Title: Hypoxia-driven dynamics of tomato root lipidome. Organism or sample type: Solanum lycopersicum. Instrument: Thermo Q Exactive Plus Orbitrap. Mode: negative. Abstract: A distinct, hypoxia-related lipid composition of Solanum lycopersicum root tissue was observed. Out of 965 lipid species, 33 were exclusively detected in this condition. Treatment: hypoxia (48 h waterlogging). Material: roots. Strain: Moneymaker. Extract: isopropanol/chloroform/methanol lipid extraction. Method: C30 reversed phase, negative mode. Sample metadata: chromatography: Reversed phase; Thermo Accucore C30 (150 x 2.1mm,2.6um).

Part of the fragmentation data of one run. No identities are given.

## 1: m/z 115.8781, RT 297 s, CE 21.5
(99.924, 100%),(115.881, 6%)

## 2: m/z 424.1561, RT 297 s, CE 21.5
(99.924, 71%),(100.932, 19%),(115.919, 42%),(116.927, 4%),(144.922, 48%)
(379.158, 100%)

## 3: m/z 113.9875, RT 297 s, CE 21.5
(52.980, 3%),(53.000, 5%),(55.070, 3%),(68.994, 100%),(69.998, 83%)
(70.929, 20%),(70.933, 7%),(74.994, 4%),(97.930, 39%),(113.988, 17%)

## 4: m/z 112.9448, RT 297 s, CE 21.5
(68.994, 100%)

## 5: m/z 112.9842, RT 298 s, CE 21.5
(68.994, 100%),(112.984, 10%)

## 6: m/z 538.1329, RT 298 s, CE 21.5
(99.924, 84%),(115.919, 6%),(116.927, 10%),(156.959, 4%),(158.974, 13%)
(199.850, 70%),(200.858, 100%),(258.900, 8%),(379.158, 49%),(479.079, 6%)

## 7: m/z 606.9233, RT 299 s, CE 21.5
(67.049, 31%),(82.068, 32%),(155.979, 33%),(161.093, 40%),(171.102, 100%)
(207.828, 38%),(255.234, 52%),(261.827, 33%)

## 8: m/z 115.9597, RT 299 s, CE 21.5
(99.924, 100%)

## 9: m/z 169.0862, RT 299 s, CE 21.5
(63.964, 5%),(70.899, 6%),(71.049, 10%),(97.065, 5%),(114.154, 6%)
(125.060, 5%),(125.096, 100%),(169.086, 35%)

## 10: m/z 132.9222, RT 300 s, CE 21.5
(69.888, 6%),(100.932, 7%),(115.919, 100%),(116.919, 5%),(132.922, 21%)

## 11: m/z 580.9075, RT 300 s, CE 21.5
(68.994, 15%),(68.999, 100%),(115.919, 3%),(198.848, 5%)

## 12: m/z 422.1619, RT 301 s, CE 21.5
(55.031, 15%),(97.930, 83%),(113.925, 36%),(142.928, 32%),(377.162, 100%)

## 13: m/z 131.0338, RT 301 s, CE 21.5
(87.044, 13%),(98.937, 6%),(99.924, 51%),(113.925, 100%),(131.033, 8%)

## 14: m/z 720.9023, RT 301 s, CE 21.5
(84.103, 4%),(100.932, 15%),(115.919, 51%),(156.980, 6%),(158.974, 100%)
(197.118, 8%),(528.127, 4%),(593.053, 4%),(660.427, 8%)

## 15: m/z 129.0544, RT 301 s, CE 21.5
(50.482, 40%),(66.743, 38%),(71.192, 95%),(71.198, 100%),(71.201, 82%)
(83.182, 39%),(99.924, 99%),(129.054, 48%)

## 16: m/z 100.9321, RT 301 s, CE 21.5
(83.929, 1%),(100.932, 100%)

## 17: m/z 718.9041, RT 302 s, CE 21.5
(98.938, 3%),(100.932, 16%),(115.919, 41%),(156.980, 10%),(158.974, 100%)
(279.886, 4%),(317.396, 4%),(448.652, 5%),(517.386, 4%),(523.688, 4%)

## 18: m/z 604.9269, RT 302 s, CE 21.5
(55.687, 11%),(70.016, 30%),(70.020, 100%),(74.820, 12%),(78.331, 11%)
(80.231, 11%),(124.194, 11%),(204.646, 11%),(475.446, 15%)

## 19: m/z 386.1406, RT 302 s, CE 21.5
(82.894, 11%),(99.924, 76%),(100.932, 21%),(110.940, 12%),(115.919, 25%)
(144.922, 44%),(162.945, 12%),(341.144, 100%)

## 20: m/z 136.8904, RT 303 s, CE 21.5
(72.019, 3%),(79.945, 3%),(93.033, 5%),(93.044, 7%),(136.891, 100%)

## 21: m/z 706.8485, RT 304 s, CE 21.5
(54.051, 11%),(100.932, 41%),(115.919, 70%),(144.922, 100%),(263.249, 12%)
(433.831, 11%),(500.413, 13%),(666.924, 12%)

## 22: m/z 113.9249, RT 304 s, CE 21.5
(68.994, 25%),(69.998, 24%),(97.930, 11%),(110.020, 1%),(113.925, 100%)

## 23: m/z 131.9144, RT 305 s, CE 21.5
(71.191, 5%),(99.924, 15%),(100.932, 6%),(115.919, 100%)

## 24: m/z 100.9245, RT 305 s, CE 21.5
(83.929, 1%),(100.925, 100%)

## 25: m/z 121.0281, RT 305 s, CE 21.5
(61.664, 2%),(66.022, 2%),(70.434, 12%),(70.438, 5%),(121.028, 100%)

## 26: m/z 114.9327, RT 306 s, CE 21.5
(66.993, 2%),(68.994, 12%),(97.930, 8%),(99.924, 69%),(114.933, 100%)

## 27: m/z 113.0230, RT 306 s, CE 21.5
(68.994, 100%)

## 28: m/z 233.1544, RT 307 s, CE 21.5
(62.001, 1%),(70.021, 4%),(70.025, 13%),(125.075, 1%),(127.882, 1%)
(233.154, 100%)

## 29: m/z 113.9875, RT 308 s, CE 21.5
(59.074, 4%),(68.994, 100%),(69.998, 86%),(81.934, 5%),(97.930, 38%)
(113.988, 21%)

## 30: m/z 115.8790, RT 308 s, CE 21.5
(99.924, 100%)

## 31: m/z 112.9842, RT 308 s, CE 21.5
(68.994, 100%),(112.984, 9%)

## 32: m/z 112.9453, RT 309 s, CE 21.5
(68.994, 100%)

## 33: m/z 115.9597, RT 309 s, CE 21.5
(68.988, 38%),(68.992, 25%),(99.924, 100%),(115.961, 7%)

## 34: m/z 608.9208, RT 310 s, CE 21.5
(63.934, 92%),(108.966, 74%),(145.843, 95%),(218.042, 78%),(234.245, 79%)
(295.271, 100%),(378.821, 83%),(496.264, 79%),(510.437, 99%),(515.355, 92%)

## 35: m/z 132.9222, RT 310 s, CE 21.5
(100.932, 7%),(115.919, 100%),(116.920, 4%),(132.922, 22%)

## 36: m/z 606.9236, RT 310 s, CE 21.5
(69.885, 26%),(69.889, 100%),(115.066, 10%),(137.827, 9%),(171.101, 14%)
(182.194, 9%),(474.014, 12%),(522.212, 12%),(570.367, 10%)

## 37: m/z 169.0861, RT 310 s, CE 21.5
(71.049, 9%),(125.096, 100%),(126.989, 8%),(169.086, 49%)

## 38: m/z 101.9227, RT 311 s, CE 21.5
(99.924, 100%),(101.923, 37%)

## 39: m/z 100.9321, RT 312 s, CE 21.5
(99.924, 38%),(100.902, 1%),(100.925, 45%),(100.932, 100%),(100.958, 1%)
(100.966, 1%)

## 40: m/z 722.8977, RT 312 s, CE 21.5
(100.932, 18%),(115.919, 44%),(116.927, 3%),(128.130, 3%),(158.974, 100%)
(159.975, 4%),(200.880, 3%),(418.060, 3%),(551.592, 3%)

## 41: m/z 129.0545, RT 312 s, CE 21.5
(71.195, 100%),(71.198, 84%),(85.187, 34%),(99.924, 56%),(120.341, 42%)

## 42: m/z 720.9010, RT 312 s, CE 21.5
(100.932, 16%),(115.919, 40%),(156.980, 2%),(158.974, 100%),(607.523, 2%)
(636.912, 2%)

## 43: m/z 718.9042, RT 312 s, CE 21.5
(100.932, 18%),(115.919, 40%),(156.980, 4%),(158.974, 100%),(295.166, 3%)
(336.697, 3%),(555.509, 3%),(563.361, 3%)

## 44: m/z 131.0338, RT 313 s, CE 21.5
(51.065, 7%),(65.975, 6%),(87.044, 22%),(99.924, 63%),(113.925, 100%)

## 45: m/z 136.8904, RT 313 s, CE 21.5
(68.992, 48%),(68.996, 32%),(93.033, 8%),(93.044, 5%),(129.021, 3%)
(136.890, 100%)

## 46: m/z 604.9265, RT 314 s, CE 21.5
(52.348, 32%),(56.321, 30%),(71.194, 64%),(71.199, 100%),(71.202, 47%)
(82.934, 28%),(195.631, 26%),(315.096, 31%),(350.690, 32%),(434.636, 30%)

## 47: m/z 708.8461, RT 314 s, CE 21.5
(100.932, 43%),(115.919, 81%),(144.923, 100%),(144.933, 15%),(145.923, 9%)
(157.960, 8%),(219.279, 15%),(464.314, 8%),(648.421, 9%),(699.409, 9%)

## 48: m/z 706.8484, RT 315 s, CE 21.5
(96.862, 6%),(100.932, 40%),(115.919, 79%),(142.928, 9%),(144.922, 100%)
(417.069, 6%),(498.801, 6%),(538.702, 6%),(545.684, 6%),(634.011, 6%)

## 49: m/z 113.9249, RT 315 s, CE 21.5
(68.994, 28%),(69.998, 23%),(97.930, 12%),(113.925, 100%)

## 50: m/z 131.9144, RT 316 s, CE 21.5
(99.924, 16%),(100.932, 6%),(115.919, 100%)

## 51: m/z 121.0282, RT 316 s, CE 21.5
(51.498, 1%),(71.195, 5%),(71.199, 5%),(73.490, 2%),(81.853, 2%)
(100.925, 1%),(106.168, 2%),(121.028, 100%)

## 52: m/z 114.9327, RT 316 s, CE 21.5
(68.994, 10%),(71.084, 7%),(71.088, 4%),(97.930, 8%),(99.924, 67%)
(114.933, 100%)

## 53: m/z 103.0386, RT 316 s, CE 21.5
(57.033, 50%),(99.924, 26%),(100.925, 100%),(103.039, 38%)

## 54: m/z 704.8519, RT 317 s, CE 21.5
(100.932, 40%),(115.919, 81%),(144.922, 100%),(146.861, 7%),(211.832, 7%)
(361.863, 8%)

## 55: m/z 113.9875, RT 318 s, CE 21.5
(68.994, 100%),(69.998, 100%),(97.930, 43%),(113.988, 26%)

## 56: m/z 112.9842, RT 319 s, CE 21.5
(68.994, 100%),(112.984, 10%)

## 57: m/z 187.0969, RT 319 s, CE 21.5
(71.019, 21%),(97.930, 7%),(99.924, 6%),(113.925, 24%),(116.927, 4%)
(125.096, 43%),(158.892, 6%),(159.892, 10%),(165.933, 5%),(187.097, 100%)

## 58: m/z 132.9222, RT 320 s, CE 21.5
(100.932, 7%),(115.919, 100%),(116.920, 4%),(132.922, 19%)

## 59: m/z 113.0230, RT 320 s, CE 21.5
(68.994, 100%)

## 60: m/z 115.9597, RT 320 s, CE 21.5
(99.924, 100%),(115.961, 7%)

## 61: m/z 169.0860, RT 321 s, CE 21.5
(65.082, 6%),(69.887, 86%),(85.865, 7%),(125.096, 100%),(169.085, 36%)

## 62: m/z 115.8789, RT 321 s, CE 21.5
(99.924, 100%),(115.881, 5%)

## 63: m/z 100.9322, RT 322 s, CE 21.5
(99.924, 41%),(100.895, 1%),(100.902, 1%),(100.925, 51%),(100.932, 100%)
(100.965, 1%)

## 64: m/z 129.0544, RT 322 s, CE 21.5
(66.094, 51%),(99.924, 100%),(117.837, 62%),(122.123, 72%)

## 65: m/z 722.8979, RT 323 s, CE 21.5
(100.932, 22%),(115.919, 48%),(117.918, 5%),(156.979, 5%),(158.974, 100%)
(219.172, 7%),(233.038, 5%),(316.005, 5%),(352.320, 5%),(586.114, 5%)

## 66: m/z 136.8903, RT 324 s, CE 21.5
(93.033, 7%),(93.044, 7%),(118.159, 3%),(136.890, 100%)

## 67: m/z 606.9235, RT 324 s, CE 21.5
(63.983, 55%),(119.085, 52%),(149.882, 54%),(162.044, 50%),(171.101, 100%)
(358.893, 62%)

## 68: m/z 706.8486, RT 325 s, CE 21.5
(53.056, 9%),(100.932, 37%),(115.919, 93%),(144.922, 100%),(236.162, 10%)
(259.022, 10%),(500.251, 12%),(604.737, 12%)

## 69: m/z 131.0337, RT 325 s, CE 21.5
(87.044, 25%),(98.938, 10%),(99.924, 73%),(113.925, 100%),(131.034, 8%)

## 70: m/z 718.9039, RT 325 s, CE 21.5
(72.924, 5%),(74.884, 5%),(100.932, 17%),(115.919, 39%),(156.980, 9%)
(158.974, 100%),(159.835, 5%),(166.065, 5%),(211.813, 5%),(240.170, 5%)

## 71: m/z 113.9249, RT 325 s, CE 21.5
(68.994, 25%),(69.998, 26%),(73.935, 2%),(97.930, 11%),(113.925, 100%)

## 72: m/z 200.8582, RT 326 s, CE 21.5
(99.924, 7%),(156.894, 1%),(200.859, 100%)

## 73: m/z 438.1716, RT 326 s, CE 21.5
(99.924, 65%),(100.932, 19%),(115.919, 32%),(144.922, 55%),(154.811, 16%)
(165.805, 13%),(250.240, 13%),(281.807, 13%),(373.665, 14%),(393.174, 100%)

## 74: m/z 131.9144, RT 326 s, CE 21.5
(99.924, 11%),(100.932, 5%),(115.919, 100%)

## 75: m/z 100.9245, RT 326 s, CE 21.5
(82.922, 1%),(83.929, 1%),(100.925, 100%)

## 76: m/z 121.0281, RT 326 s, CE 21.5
(53.399, 2%),(64.869, 2%),(67.397, 2%),(71.193, 5%),(71.197, 6%)
(91.992, 2%),(113.536, 2%),(121.028, 100%)

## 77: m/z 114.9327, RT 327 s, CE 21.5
(68.994, 13%),(71.049, 3%),(92.107, 2%),(97.930, 14%),(99.924, 88%)
(108.866, 2%),(114.933, 100%)

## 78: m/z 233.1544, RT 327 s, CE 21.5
(51.914, 1%),(83.049, 2%),(87.921, 1%),(233.154, 100%)

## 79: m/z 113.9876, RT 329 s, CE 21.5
(68.994, 100%),(69.998, 66%),(73.909, 6%),(77.054, 6%),(97.930, 47%)
(98.889, 6%),(113.988, 20%)

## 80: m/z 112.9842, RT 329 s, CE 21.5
(68.994, 100%),(112.984, 10%)

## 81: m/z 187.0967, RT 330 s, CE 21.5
(97.930, 7%),(98.938, 6%),(99.924, 10%),(113.925, 27%),(125.096, 42%)
(142.897, 5%),(142.929, 5%),(158.892, 10%),(159.893, 7%),(187.097, 100%)

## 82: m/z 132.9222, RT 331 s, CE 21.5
(100.932, 7%),(115.919, 100%),(116.920, 5%),(132.922, 20%)

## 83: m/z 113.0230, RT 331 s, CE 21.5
(68.994, 100%)

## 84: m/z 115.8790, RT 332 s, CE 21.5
(99.924, 100%),(115.875, 6%)

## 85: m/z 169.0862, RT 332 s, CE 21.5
(76.910, 9%),(125.096, 100%),(136.936, 9%),(169.086, 43%)

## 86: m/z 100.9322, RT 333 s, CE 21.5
(99.924, 39%),(100.898, 1%),(100.925, 44%),(100.932, 100%),(100.962, 1%)

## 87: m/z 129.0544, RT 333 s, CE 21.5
(51.892, 29%),(68.387, 26%),(71.184, 36%),(71.193, 100%),(71.197, 91%)
(93.432, 33%),(99.924, 73%),(129.054, 37%)

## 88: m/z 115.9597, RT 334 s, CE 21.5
(99.924, 100%),(115.961, 6%)

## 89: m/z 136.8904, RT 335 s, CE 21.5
(93.033, 8%),(93.044, 5%),(106.071, 3%),(136.891, 100%)

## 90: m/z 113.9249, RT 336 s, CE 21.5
(56.086, 1%),(64.963, 1%),(68.994, 25%),(69.998, 24%),(70.907, 8%)
(80.945, 1%),(97.930, 11%),(113.925, 100%)

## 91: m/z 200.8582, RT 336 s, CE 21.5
(99.924, 7%),(156.895, 1%),(200.859, 100%)

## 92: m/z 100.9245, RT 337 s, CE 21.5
(71.084, 5%),(100.925, 100%)

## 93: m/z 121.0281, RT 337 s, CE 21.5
(50.793, 2%),(53.604, 2%),(69.274, 34%),(76.145, 2%),(79.834, 2%)
(85.526, 2%),(85.672, 2%),(97.268, 3%),(105.429, 2%),(121.028, 100%)

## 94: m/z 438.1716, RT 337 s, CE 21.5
(99.924, 81%),(115.919, 30%),(144.922, 58%),(393.174, 100%)

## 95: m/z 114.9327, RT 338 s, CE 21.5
(68.994, 14%),(97.930, 9%),(99.924, 79%),(114.933, 100%)

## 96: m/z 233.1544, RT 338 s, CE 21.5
(70.828, 9%),(83.049, 2%),(94.300, 2%),(145.721, 2%),(161.877, 2%)
(166.427, 2%),(168.410, 2%),(233.154, 100%)

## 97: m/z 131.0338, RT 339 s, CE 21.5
(52.977, 11%),(85.065, 23%),(87.044, 24%),(99.924, 71%),(113.925, 100%)
(131.034, 11%)

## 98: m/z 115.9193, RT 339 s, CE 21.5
(70.245, 4%),(99.924, 11%),(100.924, 1%),(115.919, 100%)

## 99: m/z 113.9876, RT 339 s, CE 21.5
(68.994, 100%),(69.998, 82%),(97.033, 5%),(97.930, 30%),(113.988, 19%)

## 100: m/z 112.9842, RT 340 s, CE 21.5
(68.994, 100%),(112.984, 11%)

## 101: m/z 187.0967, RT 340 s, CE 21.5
(55.907, 4%),(98.938, 11%),(99.924, 12%),(113.925, 25%),(115.919, 5%)
(125.096, 36%),(143.897, 6%),(158.893, 5%),(159.893, 11%),(187.097, 100%)

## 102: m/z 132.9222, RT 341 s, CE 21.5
(100.932, 7%),(115.919, 100%),(116.919, 5%),(132.922, 20%)

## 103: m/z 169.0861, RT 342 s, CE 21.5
(54.448, 7%),(64.368, 8%),(70.870, 22%),(70.875, 24%),(112.020, 7%)
(125.096, 100%),(148.412, 7%),(169.086, 28%)

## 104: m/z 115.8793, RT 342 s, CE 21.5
(71.016, 13%),(99.924, 100%),(115.876, 5%)

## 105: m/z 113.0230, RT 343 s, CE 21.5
(68.994, 100%)

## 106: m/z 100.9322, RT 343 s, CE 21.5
(99.924, 38%),(100.902, 1%),(100.925, 48%),(100.932, 100%),(100.967, 1%)

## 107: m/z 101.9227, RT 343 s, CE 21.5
(99.924, 100%),(101.923, 39%)

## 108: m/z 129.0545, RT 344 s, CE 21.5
(61.045, 55%),(77.034, 60%),(78.071, 53%),(85.028, 59%),(99.924, 100%)
(129.054, 66%)

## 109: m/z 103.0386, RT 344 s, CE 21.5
(57.033, 54%),(69.884, 76%),(69.889, 69%),(86.943, 14%),(100.925, 100%)
(103.039, 29%)

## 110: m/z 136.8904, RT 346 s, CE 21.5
(93.033, 9%),(118.922, 2%),(136.891, 100%)

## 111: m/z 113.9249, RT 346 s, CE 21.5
(65.952, 1%),(68.994, 22%),(69.998, 22%),(70.907, 8%),(97.930, 12%)
(113.925, 100%)

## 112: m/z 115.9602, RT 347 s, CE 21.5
(99.924, 100%),(115.959, 7%)

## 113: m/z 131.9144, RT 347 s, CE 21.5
(99.924, 16%),(100.932, 5%),(115.919, 100%)

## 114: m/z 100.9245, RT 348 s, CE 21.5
(58.939, 1%),(71.082, 3%),(71.086, 5%),(94.045, 1%),(100.925, 100%)

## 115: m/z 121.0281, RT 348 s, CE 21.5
(51.894, 2%),(54.014, 2%),(121.028, 100%)

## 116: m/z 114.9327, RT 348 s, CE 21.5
(68.994, 8%),(81.098, 2%),(97.930, 11%),(99.924, 80%),(114.933, 100%)

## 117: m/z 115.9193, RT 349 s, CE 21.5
(71.017, 2%),(99.924, 10%),(115.919, 100%)

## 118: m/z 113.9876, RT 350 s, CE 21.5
(68.994, 100%),(69.998, 79%),(90.030, 5%),(97.930, 35%),(113.987, 22%)
